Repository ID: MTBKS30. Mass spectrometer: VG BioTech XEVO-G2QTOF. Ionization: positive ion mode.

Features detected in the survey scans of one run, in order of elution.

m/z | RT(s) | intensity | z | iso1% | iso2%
408.163 | 199 | 1.3e2 | - | - | -
182.082 | 199 | 3.4e2 | - | - | -
111.023 | 199 | 2.6e2 | - | - | -
220.062 | 199 | 2.4e2 | - | - | -
485.012 | 199 | 1.9e2 | - | - | -
355.104 | 199 | 1.5e2 | - | - | -
374.141 | 199 | 1.1e2 | - | - | -
709.189 | 199 | 1.7e2 | - | - | -
111.041 | 199 | 1.2e2 | - | - | -
154.991 | 199 | 1.9e2 | - | - | -
340.081 | 199 | 1.5e2 | - | - | -
293.118 | 199 | 1.1e2 | - | - | -
225.076 | 199 | 3.0e2 | - | - | -
173.019 | 199 | 1.6e2 | - | - | -
141.092 | 199 | 1.6e2 | - | - | -
113.960 | 199 | 1.3e2 | - | - | -
181.082 | 199 | 1.2e2 | - | - | -
182.988 | 200 | 2.1e2 | - | - | -
130.050 | 200 | 1.5e2 | - | - | -
406.164 | 200 | 1.7e2 | - | - | -
139.040 | 200 | 1.5e2 | - | - | -
175.058 | 200 | 2.3e2 | - | - | -
395.088 | 200 | 1.6e2 | - | - | -
165.092 | 200 | 1.5e2 | - | - | -
148.060 | 200 | 1.4e2 | - | - | -
135.043 | 200 | 1.1e2 | - | - | -
199.986 | 201 | 1.4e2 | - | - | -
393.078 | 201 | 2.9e2 | - | - | -
111.045 | 201 | 1.1e2 | - | - | -
395.070 | 201 | 2.6e2 | - | - | -
182.983 | 201 | 2.0e2 | - | - | -
129.055 | 201 | 1.9e2 | - | - | -
178.060 | 201 | 1.6e2 | - | - | -
181.121 | 201 | 1.4e2 | - | - | -
949.268 | 201 | 1.7e2 | - | - | -
197.113 | 202 | 2.6e2 | - | - | -
139.037 | 202 | 2.2e2 | - | - | -
171.137 | 202 | 1.9e2 | - | - | -
164.043 | 202 | 1.5e2 | - | - | -
393.088 | 202 | 1.8e2 | - | - | -
359.176 | 202 | 1.4e2 | - | - | -
127.075 | 202 | 2.5e2 | - | - | -
102.034 | 202 | 2.0e2 | - | - | -
377.148 | 202 | 1.6e2 | - | - | -
183.103 | 202 | 1.5e2 | - | - | -
153.125 | 202 | 1.2e2 | - | - | -
191.143 | 202 | 2.9e2 | - | - | -
141.959 | 202 | 2.0e2 | - | - | -
183.098 | 202 | 1.2e2 | - | - | -
419.695 | 202 | 1.9e2 | - | - | -
308.092 | 202 | 1.9e2 | - | - | -
191.134 | 202 | 1.8e2 | - | - | -
125.096 | 202 | 1.8e2 | - | - | -
167.109 | 203 | 2.1e2 | - | - | -
182.980 | 203 | 1.7e2 | - | - | -
171.099 | 203 | 1.7e2 | - | - | -
173.132 | 203 | 2.3e2 | - | - | -
434.275 | 203 | 2.3e2 | - | - | -
177.050 | 203 | 1.8e2 | - | - | -
184.981 | 203 | 1.5e2 | - | - | -
151.113 | 203 | 1.3e2 | - | - | -
199.986 | 203 | 1.2e2 | - | - | -
167.141 | 203 | 1.9e2 | - | - | -
199.993 | 203 | 1.5e2 | - | - | -
425.534 | 205 | 1.7e2 | - | - | -
404.150 | 205 | 2.1e2 | - | - | -
158.003 | 205 | 2.0e2 | - | - | -
355.101 | 205 | 1.2e2 | - | - | -
182.989 | 205 | 1.1e2 | - | - | -
171.993 | 205 | 2.4e2 | - | - | -
183.096 | 205 | 1.2e2 | - | - | -
147.116 | 205 | 1.2e2 | - | - | -
210.160 | 206 | 1.5e2 | - | - | -
154.993 | 206 | 1.5e2 | - | - | -
151.110 | 206 | 1.4e2 | - | - | -
199.989 | 206 | 1.6e2 | - | - | -
627.142 | 206 | 1.3e2 | - | - | -
426.090 | 206 | 1.3e2 | - | - | -
177.053 | 206 | 3.3e2 | - | - | -
147.043 | 206 | 2.6e2 | - | - | -
425.070 | 206 | 2.0e2 | - | - | -
195.062 | 206 | 1.8e2 | - | - | -
128.951 | 206 | 3.5e2 | - | - | -
186.954 | 207 | 2.2e2 | - | - | -
175.143 | 207 | 1.8e2 | - | - | -
528.268 | 207 | 1.7e2 | - | - | -
182.986 | 207 | 1.7e2 | - | - | -
210.157 | 207 | 1.6e2 | - | - | -
227.127 | 207 | 1.4e2 | - | - | -
216.122 | 207 | 1.3e2 | - | - | -
165.092 | 207 | 1.2e2 | - | - | -
185.119 | 207 | 1.2e2 | - | - | -
177.059 | 207 | 2.9e2 | 1 | 23 | -
451.154 | 207 | 2.7e2 | - | - | -
113.963 | 207 | 1.6e2 | - | - | -
227.168 | 207 | 1.5e2 | - | - | -
169.087 | 207 | 1.3e2 | - | - | -
171.992 | 207 | 1.9e2 | - | - | -
517.134 | 207 | 1.3e2 | - | - | -
149.096 | 208 | 2.4e2 | - | - | -
357.096 | 208 | 1.7e2 | - | - | -
147.931 | 208 | 1.5e2 | - | - | -
325.069 | 208 | 1.3e2 | - | - | -
451.165 | 208 | 1.7e2 | - | - | -
165.089 | 208 | 1.6e2 | - | - | -
153.126 | 208 | 1.3e2 | - | - | -
430.234 | 208 | 1.7e2 | - | - | -
149.092 | 208 | 1.5e2 | - | - | -
113.057 | 208 | 1.4e2 | - | - | -
209.157 | 208 | 1.1e2 | - | - | -
189.128 | 208 | 3.1e2 | - | - | -
202.952 | 208 | 2.8e2 | - | - | -
425.148 | 208 | 2.2e2 | - | - | -
421.146 | 208 | 1.7e2 | - | - | -
163.111 | 209 | 2.2e2 | - | - | -
186.956 | 209 | 3.2e2 | - | - | -
432.257 | 209 | 2.5e2 | - | - | -
135.116 | 209 | 1.8e2 | - | - | -
757.220 | 209 | 1.5e2 | - | - | -
141.091 | 209 | 1.3e2 | - | - | -
123.081 | 209 | 1.7e2 | - | - | -
499.193 | 209 | 1.5e2 | - | - | -
182.982 | 210 | 2.3e2 | - | - | -
127.076 | 210 | 1.7e2 | - | - | -
499.203 | 210 | 1.4e2 | - | - | -
156.962 | 210 | 1.1e2 | - | - | -
215.076 | 210 | 3.0e2 | - | - | -
112.017 | 210 | 2.4e2 | - | - | -
425.163 | 210 | 2.1e2 | - | - | -
161.132 | 210 | 1.3e2 | - | - | -
137.096 | 211 | 2.9e2 | - | - | -
167.107 | 211 | 2.0e2 | - | - | -
183.103 | 211 | 2.5e2 | - | - | -
151.111 | 212 | 2.1e2 | - | - | -
179.069 | 213 | 2.0e2 | - | - | -
480.159 | 213 | 1.2e2 | - | - | -
158.006 | 213 | 1.9e2 | - | - | -
197.120 | 213 | 2.2e2 | - | - | -
183.099 | 213 | 1.5e2 | - | - | -
199.988 | 215 | 2.2e2 | - | - | -
184.984 | 215 | 1.4e2 | - | - | -
189.128 | 215 | 2.1e2 | - | - | -
171.989 | 216 | 2.3e2 | - | - | -
202.953 | 216 | 1.4e2 | - | - | -
111.523 | 216 | 1.3e2 | - | - | -
627.159 | 217 | 1.4e2 | - | - | -
182.989 | 217 | 1.3e2 | - | - | -
225.154 | 217 | 1.6e2 | - | - | -
518.130 | 217 | 1.4e2 | - | - | -
147.933 | 217 | 1.5e2 | - | - | -
182.979 | 218 | 1.8e2 | - | - | -
167.106 | 218 | 1.7e2 | - | - | -
373.133 | 218 | 1.4e2 | - | - | -
348.052 | 218 | 2.3e2 | - | - | -
159.100 | 218 | 1.2e2 | - | - | -
183.099 | 218 | 1.7e2 | - | - | -
308.093 | 218 | 1.3e2 | - | - | -
356.199 | 219 | 1.8e2 | - | - | -
177.112 | 219 | 3.4e2 | - | - | -
128.949 | 219 | 3.1e2 | - | - | -
163.037 | 219 | 2.6e2 | - | - | -
154.991 | 219 | 2.2e2 | - | - | -
149.928 | 219 | 1.2e2 | - | - | -
535.149 | 219 | 2.7e2 | - | - | -
199.990 | 219 | 1.7e2 | - | - | -
171.991 | 220 | 2.7e2 | - | - | -
128.953 | 220 | 2.3e2 | - | - | -
159.962 | 220 | 1.2e2 | - | - | -
325.070 | 220 | 2.5e2 | - | - | -
125.097 | 220 | 1.7e2 | - | - | -
225.149 | 220 | 1.4e2 | - | - | -
169.976 | 220 | 3.6e2 | - | - | -
186.951 | 220 | 2.2e2 | - | - | -
536.146 | 220 | 1.2e2 | - | - | -
112.017 | 220 | 2.3e2 | - | - | -
333.186 | 220 | 2.3e2 | - | - | -
102.033 | 220 | 1.6e2 | - | - | -
205.046 | 220 | 1.3e2 | - | - | -
156.965 | 220 | 1.2e2 | - | - | -
163.042 | 221 | 2.1e2 | - | - | -
148.061 | 221 | 1.5e2 | - | - | -
207.138 | 221 | 1.3e2 | - | - | -
375.072 | 221 | 1.8e2 | - | - | -
128.103 | 221 | 1.9e2 | - | - | -
185.118 | 221 | 1.3e2 | - | - | -
344.080 | 221 | 1.2e2 | - | - | -
163.033 | 221 | 1.8e2 | - | - | -
89.506 | 221 | 1.5e2 | - | - | -
153.124 | 221 | 1.3e2 | - | - | -
177.057 | 222 | 3.6e2 | - | - | -
111.080 | 222 | 2.0e2 | - | - | -
470.086 | 222 | 1.4e2 | - | - | -
147.929 | 222 | 1.5e2 | - | - | -
374.075 | 222 | 1.4e2 | - | - | -
163.039 | 222 | 3.1e2 | - | - | -
158.004 | 222 | 2.0e2 | - | - | -
181.123 | 223 | 1.6e2 | - | - | -
535.145 | 223 | 1.4e2 | - | - | -
172.097 | 223 | 1.3e2 | - | - | -
169.980 | 223 | 2.7e2 | - | - | -
182.983 | 223 | 2.5e2 | - | - | -
130.969 | 223 | 2.4e2 | - | - | -
549.176 | 223 | 2.0e2 | - | - | -
343.087 | 223 | 1.9e2 | - | - | -
183.102 | 223 | 1.5e2 | - | - | -
199.130 | 223 | 1.2e2 | - | - | -
128.107 | 223 | 2.3e2 | - | - | -
216.124 | 223 | 1.6e2 | - | - | -
128.950 | 223 | 2.8e2 | - | - | -
549.186 | 223 | 1.3e2 | - | - | -
184.982 | 223 | 1.1e2 | - | - | -
843.248 | 223 | 1.5e2 | - | - | -
387.200 | 223 | 1.2e2 | - | - | -
191.143 | 224 | 3.1e2 | - | - | -
455.123 | 224 | 2.8e2 | - | - | -
434.197 | 224 | 2.4e2 | - | - | -
202.948 | 224 | 2.4e2 | - | - | -
199.987 | 224 | 2.1e2 | - | - | -
171.996 | 224 | 1.8e2 | - | - | -
443.220 | 224 | 1.8e2 | - | - | -
249.145 | 224 | 1.2e2 | - | - | -
141.958 | 224 | 2.2e2 | - | - | -
389.219 | 224 | 2.0e2 | - | - | -
373.082 | 224 | 1.2e2 | - | - | -
210.154 | 225 | 1.4e2 | - | - | -
130.048 | 225 | 1.5e2 | - | - | -
98.984 | 225 | 1.5e2 | - | - | -
165.088 | 225 | 1.1e2 | - | - | -
94.044 | 225 | 1.5e2 | - | - | -
171.991 | 226 | 2.6e2 | - | - | -
202.947 | 226 | 1.9e2 | - | - | -
207.138 | 226 | 1.8e2 | - | - | -
253.142 | 227 | 1.4e2 | - | - | -
111.082 | 227 | 1.4e2 | - | - | -
295.099 | 227 | 2.2e2 | - | - | -
137.094 | 227 | 2.6e2 | - | - | -
295.093 | 227 | 2.2e2 | - | - | -
144.081 | 227 | 1.9e2 | - | - | -
207.136 | 227 | 1.8e2 | - | - | -
164.071 | 227 | 2.9e2 | - | - | -
217.074 | 228 | 2.3e2 | - | - | -
184.985 | 228 | 2.0e2 | - | - | -
153.126 | 228 | 1.7e2 | - | - | -
169.978 | 228 | 3.2e2 | - | - | -
934.268 | 228 | 1.7e2 | - | - | -
186.952 | 228 | 3.1e2 | - | - | -
202.950 | 228 | 2.2e2 | - | - | -
185.119 | 228 | 1.4e2 | - | - | -
611.166 | 228 | 1.4e2 | - | - | -
158.006 | 228 | 1.2e2 | - | - | -
163.042 | 229 | 2.5e2 | - | - | -
412.207 | 229 | 1.5e2 | - | - | -
199.987 | 229 | 2.0e2 | - | - | -
377.132 | 229 | 1.2e2 | - | - | -
113.964 | 230 | 1.2e2 | - | - | -
185.114 | 230 | 1.2e2 | - | - | -
163.035 | 230 | 2.4e2 | - | - | -
371.144 | 231 | 1.8e2 | - | - | -
154.157 | 231 | 1.8e2 | - | - | -
359.173 | 231 | 1.3e2 | - | - | -
111.984 | 231 | 1.1e2 | - | - | -
153.011 | 231 | 1.4e2 | - | - | -
129.090 | 231 | 1.8e2 | - | - | -
156.969 | 231 | 1.1e2 | - | - | -
182.985 | 231 | 1.9e2 | - | - | -
567.181 | 231 | 3.2e2 | 1 | 46 | -
154.989 | 231 | 2.2e2 | - | - | -
163.110 | 231 | 1.2e2 | - | - | -
207.099 | 232 | 1.4e2 | - | - | -
163.040 | 232 | 1.2e2 | - | - | -
241.140 | 232 | 1.2e2 | - | - | -
205.125 | 232 | 1.2e2 | - | - | -
251.127 | 232 | 2.0e2 | - | - | -
182.960 | 232 | 1.2e2 | - | - | -
631.197 | 232 | 1.6e2 | - | - | -
167.105 | 232 | 1.3e2 | - | - | -
325.145 | 232 | 1.4e2 | - | - | -
128.952 | 233 | 2.0e2 | - | - | -
197.120 | 233 | 1.2e2 | - | - | -
429.165 | 233 | 1.2e2 | - | - | -
153.129 | 233 | 1.2e2 | - | - | -
175.076 | 233 | 2.0e2 | - | - | -
163.072 | 233 | 1.3e2 | - | - | -
123.080 | 233 | 2.2e2 | - | - | -
181.122 | 233 | 1.9e2 | - | - | -
183.101 | 233 | 1.5e2 | - | - | -
111.983 | 233 | 1.2e2 | - | - | -
129.093 | 233 | 1.2e2 | - | - | -
317.070 | 234 | 1.8e2 | - | - | -
141.958 | 234 | 1.4e2 | - | - | -
302.041 | 234 | 2.7e2 | - | - | -
1274.237 | 234 | 1.2e2 | - | - | -
179.109 | 234 | 1.2e2 | - | - | -
171.148 | 234 | 1.1e2 | - | - | -
325.058 | 235 | 2.6e2 | - | - | -
333.046 | 235 | 2.2e2 | - | - | -
630.123 | 235 | 2.1e2 | - | - | -
440.253 | 235 | 1.4e2 | - | - | -
325.054 | 237 | 2.5e2 | - | - | -
163.039 | 237 | 1.2e2 | - | - | -
163.132 | 237 | 1.8e2 | - | - | -
110.016 | 237 | 1.4e2 | - | - | -
370.241 | 237 | 1.4e2 | - | - | -
486.241 | 237 | 1.2e2 | - | - | -
363.144 | 238 | 3.3e2 | - | - | -
186.956 | 238 | 2.5e2 | - | - | -
486.234 | 238 | 2.5e2 | - | - | -
227.165 | 238 | 1.5e2 | - | - | -
466.108 | 238 | 3.2e2 | - | - | -
387.208 | 238 | 1.6e2 | - | - | -
183.103 | 239 | 1.7e2 | - | - | -
158.004 | 239 | 2.0e2 | - | - | -
154.988 | 239 | 1.3e2 | - | - | -
181.123 | 240 | 1.5e2 | - | - | -
569.240 | 240 | 1.8e2 | - | - | -
182.985 | 240 | 2.0e2 | - | - | -
219.105 | 240 | 1.4e2 | - | - | -
141.088 | 241 | 1.6e2 | - | - | -
169.084 | 241 | 1.8e2 | - | - | -
503.183 | 241 | 1.7e2 | - | - | -
154.991 | 241 | 1.6e2 | - | - | -
171.149 | 241 | 1.6e2 | - | - | -
219.103 | 241 | 1.9e2 | - | - | -
183.099 | 241 | 1.7e2 | - | - | -
186.954 | 241 | 3.5e2 | - | - | -
171.995 | 241 | 1.8e2 | - | - | -
155.107 | 241 | 1.6e2 | - | - | -
163.038 | 242 | 2.0e2 | - | - | -
181.121 | 242 | 1.4e2 | - | - | -
154.988 | 242 | 2.1e2 | - | - | -
102.033 | 242 | 1.7e2 | - | - | -
179.105 | 242 | 1.4e2 | - | - | -
188.955 | 242 | 1.6e2 | - | - | -
111.983 | 242 | 1.2e2 | - | - | -
251.162 | 242 | 1.2e2 | - | - | -
186.958 | 242 | 2.4e2 | - | - | -
206.081 | 242 | 2.5e2 | - | - | -
149.933 | 242 | 1.4e2 | - | - | -
184.987 | 243 | 1.4e2 | - | - | -
156.965 | 243 | 1.5e2 | - | - | -
129.090 | 243 | 1.1e2 | - | - | -
486.237 | 243 | 2.1e2 | - | - | -
163.041 | 243 | 1.9e2 | - | - | -
129.128 | 243 | 1.7e2 | - | - | -
153.128 | 243 | 1.4e2 | - | - | -
225.149 | 243 | 1.4e2 | - | - | -
287.053 | 243 | 1.3e2 | - | - | -
113.963 | 243 | 1.2e2 | - | - | -
155.103 | 244 | 1.2e2 | - | - | -
141.090 | 244 | 2.3e2 | - | - | -
89.505 | 244 | 1.4e2 | - | - | -
207.137 | 244 | 1.6e2 | - | - | -
169.974 | 244 | 3.0e2 | - | - | -
202.952 | 244 | 2.9e2 | - | - | -
209.154 | 244 | 2.2e2 | - | - | -
130.049 | 244 | 1.6e2 | - | - | -
337.577 | 245 | 1.6e2 | - | - | -
634.134 | 247 | 1.5e2 | - | - | -
317.062 | 247 | 2.1e2 | - | - | -
186.962 | 249 | 1.5e2 | - | - | -
133.104 | 249 | 1.3e2 | - | - | -
154.990 | 249 | 1.9e2 | - | - | -
463.117 | 249 | 1.2e2 | - | - | -
171.993 | 249 | 1.9e2 | - | - | -
119.088 | 249 | 1.5e2 | - | - | -
317.563 | 250 | 1.4e2 | - | - | -
251.189 | 250 | 1.1e2 | - | - | -
633.136 | 250 | 3.1e2 | - | - | -
598.164 | 251 | 2.9e2 | - | - | -
309.116 | 251 | 2.1e2 | - | - | -
634.133 | 252 | 3.2e2 | - | - | -
649.093 | 252 | 2.5e2 | - | - | -
651.087 | 252 | 2.0e2 | - | - | -
1242.228 | 252 | 2.0e2 | 1 | 72 | -
648.089 | 252 | 1.5e2 | - | - | -
85.028 | 252 | 1.5e2 | - | - | -
337.571 | 252 | 2.0e2 | - | - | -
503.027 | 252 | 1.7e2 | - | - | -
251.183 | 252 | 1.3e2 | - | - | -
502.016 | 253 | 1.2e2 | - | - | -
141.954 | 255 | 1.2e2 | - | - | -
608.302 | 255 | 1.2e2 | - | - | -
113.965 | 256 | 1.4e2 | - | - | -
129.090 | 256 | 1.2e2 | - | - | -
163.041 | 257 | 1.5e2 | - | - | -
355.121 | 257 | 1.8e2 | - | - | -
583.225 | 257 | 1.5e2 | - | - | -
186.958 | 258 | 2.5e2 | - | - | -
610.308 | 258 | 2.4e2 | - | - | -
109.100 | 258 | 1.2e2 | - | - | -
153.128 | 258 | 1.4e2 | - | - | -
181.121 | 259 | 1.8e2 | - | - | -
156.965 | 259 | 1.2e2 | - | - | -
128.950 | 259 | 2.8e2 | - | - | -
171.148 | 259 | 1.4e2 | - | - | -
398.184 | 259 | 1.4e2 | - | - | -
197.115 | 259 | 1.4e2 | - | - | -
373.131 | 259 | 1.4e2 | - | - | -
102.035 | 259 | 1.1e2 | - | - | -
188.959 | 259 | 1.4e2 | - | - | -
